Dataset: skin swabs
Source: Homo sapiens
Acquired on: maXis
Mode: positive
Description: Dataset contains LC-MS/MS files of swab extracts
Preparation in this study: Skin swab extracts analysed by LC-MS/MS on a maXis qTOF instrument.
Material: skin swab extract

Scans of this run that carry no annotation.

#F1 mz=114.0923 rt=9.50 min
| m/z | rel. int. |
|---|---|
| 83.0605 | 146 |
| 114.0929 | 999 |

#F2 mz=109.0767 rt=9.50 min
| m/z | rel. int. |
|---|---|
| 108.0591 | 212 |
| 109.0806 | 999 |

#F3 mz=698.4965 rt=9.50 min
| m/z | rel. int. |
|---|---|
| 87.0479 | 39 |
| 117.0949 | 28 |
| 173.1576 | 46 |
| 233.1731 | 32 |
| 243.1848 | 20 |
| 253.2504 | 21 |
| 263.1855 | 29 |
| 301.1840 | 26 |
| 313.1935 | 20 |
| 424.3228 | 23 |
| 443.2974 | 21 |
| 445.1295 | 39 |
| 546.3582 | 21 |
| 590.3914 | 17 |
| 640.5623 | 20 |
| 661.4602 | 18 |
| 669.7030 | 33 |
| 680.6492 | 36 |
| 694.7090 | 19 |
| 695.6193 | 31 |
| 696.0048 | 73 |
| 696.0599 | 21 |
| 696.4333 | 25 |
| 696.5286 | 82 |
| 696.6163 | 18 |
| 698.4873 | 999 |

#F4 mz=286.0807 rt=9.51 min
| m/z | rel. int. |
|---|---|
| 102.0898 | 70 |
| 217.8832 | 154 |
| 228.1237 | 999 |
| 229.1337 | 129 |
| 241.2009 | 117 |
| 243.0119 | 44 |
| 244.9823 | 115 |
| 251.0446 | 133 |
| 262.8923 | 101 |
| 263.8799 | 141 |
| 284.2858 | 63 |
| 284.3277 | 168 |

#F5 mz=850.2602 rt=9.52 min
| m/z | rel. int. |
|---|---|
| 223.0647 | 194 |
| 225.0433 | 163 |
| 228.1214 | 105 |
| 265.0392 | 111 |
| 267.0003 | 509 |
| 281.0504 | 372 |
| 282.0513 | 141 |
| 283.0507 | 111 |
| 285.0127 | 213 |
| 286.0141 | 86 |
| 297.0861 | 212 |
| 299.0625 | 343 |
| 324.9887 | 170 |
| 341.0157 | 342 |
| 342.0215 | 90 |
| 343.0196 | 108 |
| 355.0714 | 999 |
| 356.0728 | 317 |
| 359.0296 | 154 |
| 371.1014 | 834 |
| 372.1075 | 397 |
| 373.0921 | 233 |
| 429.0873 | 244 |
| 431.1026 | 193 |
| 445.1229 | 741 |
| 446.1241 | 230 |
| 448.1190 | 89 |
| 505.0977 | 77 |
| 520.1342 | 120 |
| 577.1332 | 77 |
| 808.0009 | 259 |
| 815.2201 | 210 |
| 816.2264 | 82 |
| 817.2275 | 102 |
| 827.5767 | 86 |
| 847.5762 | 96 |

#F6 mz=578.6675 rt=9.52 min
| m/z | rel. int. |
|---|---|
| 95.0510 | 395 |
| 114.1318 | 254 |
| 209.0757 | 219 |
| 224.9888 | 172 |
| 228.1141 | 106 |
| 229.1802 | 135 |
| 254.2490 | 166 |
| 255.1494 | 232 |
| 304.1700 | 235 |
| 308.2082 | 194 |
| 310.3107 | 144 |
| 313.0844 | 132 |
| 327.3842 | 185 |
| 410.2053 | 250 |
| 452.0258 | 153 |
| 458.0358 | 216 |
| 462.2790 | 260 |
| 521.3694 | 276 |
| 533.5488 | 204 |
| 554.4526 | 247 |
| 576.6423 | 244 |
| 578.6703 | 999 |

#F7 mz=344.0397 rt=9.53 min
| m/z | rel. int. |
|---|---|
| 133.0785 | 147 |
| 140.0699 | 169 |
| 191.9057 | 108 |
| 198.8651 | 139 |
| 228.1220 | 999 |
| 241.0756 | 56 |
| 274.0221 | 99 |
| 324.3300 | 113 |

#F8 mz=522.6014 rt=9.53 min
| m/z | rel. int. |
|---|---|
| 166.9795 | 19 |
| 228.1259 | 17 |
| 257.1262 | 18 |
| 270.3174 | 19 |
| 281.0530 | 24 |
| 285.0768 | 14 |
| 296.3222 | 20 |
| 299.0593 | 29 |
| 299.3407 | 30 |
| 301.8390 | 9 |
| 320.1325 | 15 |
| 383.0699 | 11 |
| 405.2136 | 17 |
| 419.0410 | 19 |
| 426.1447 | 16 |
| 439.3020 | 11 |
| 466.1121 | 16 |
| 477.3819 | 18 |
| 504.5436 | 23 |
| 517.2897 | 19 |
| 519.3651 | 23 |
| 520.5437 | 20 |
| 520.5865 | 53 |
| 522.5977 | 999 |

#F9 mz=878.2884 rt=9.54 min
| m/z | rel. int. |
|---|---|
| 97.0760 | 213 |
| 115.0774 | 272 |
| 147.0691 | 219 |
| 177.1665 | 343 |
| 201.0876 | 145 |
| 201.1499 | 216 |
| 286.0073 | 170 |
| 299.0626 | 153 |
| 309.2719 | 224 |
| 310.2311 | 136 |
| 372.1203 | 372 |
| 415.0294 | 219 |
| 416.0286 | 216 |
| 465.3836 | 153 |
| 503.1067 | 173 |
| 503.1695 | 219 |
| 545.0400 | 122 |
| 546.3723 | 167 |
| 561.0983 | 156 |
| 564.3652 | 111 |
| 573.3828 | 85 |
| 613.3804 | 258 |
| 639.0748 | 94 |
| 695.5676 | 190 |
| 698.9749 | 145 |
| 700.0094 | 278 |
| 718.6403 | 148 |
| 733.7454 | 91 |
| 826.5467 | 142 |
| 845.1212 | 97 |
| 874.6874 | 125 |
| 875.3365 | 91 |
| 875.6800 | 179 |
| 875.7325 | 97 |
| 876.5980 | 403 |
| 878.2829 | 999 |

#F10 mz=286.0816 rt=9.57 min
| m/z | rel. int. |
|---|---|
| 121.1006 | 82 |
| 215.0817 | 71 |
| 228.1212 | 999 |
| 229.1194 | 46 |
| 245.1120 | 90 |
| 268.2226 | 76 |
| 269.1723 | 50 |
| 286.0800 | 160 |

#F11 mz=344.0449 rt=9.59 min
| m/z | rel. int. |
|---|---|
| 179.1034 | 266 |
| 181.8975 | 213 |
| 195.0071 | 207 |
| 200.1925 | 53 |
| 228.1233 | 999 |
| 229.1225 | 429 |

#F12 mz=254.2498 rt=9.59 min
| m/z | rel. int. |
|---|---|
| 123.1192 | 212 |
| 155.0599 | 987 |
| 209.0732 | 999 |
| 210.1054 | 729 |
| 238.1112 | 788 |
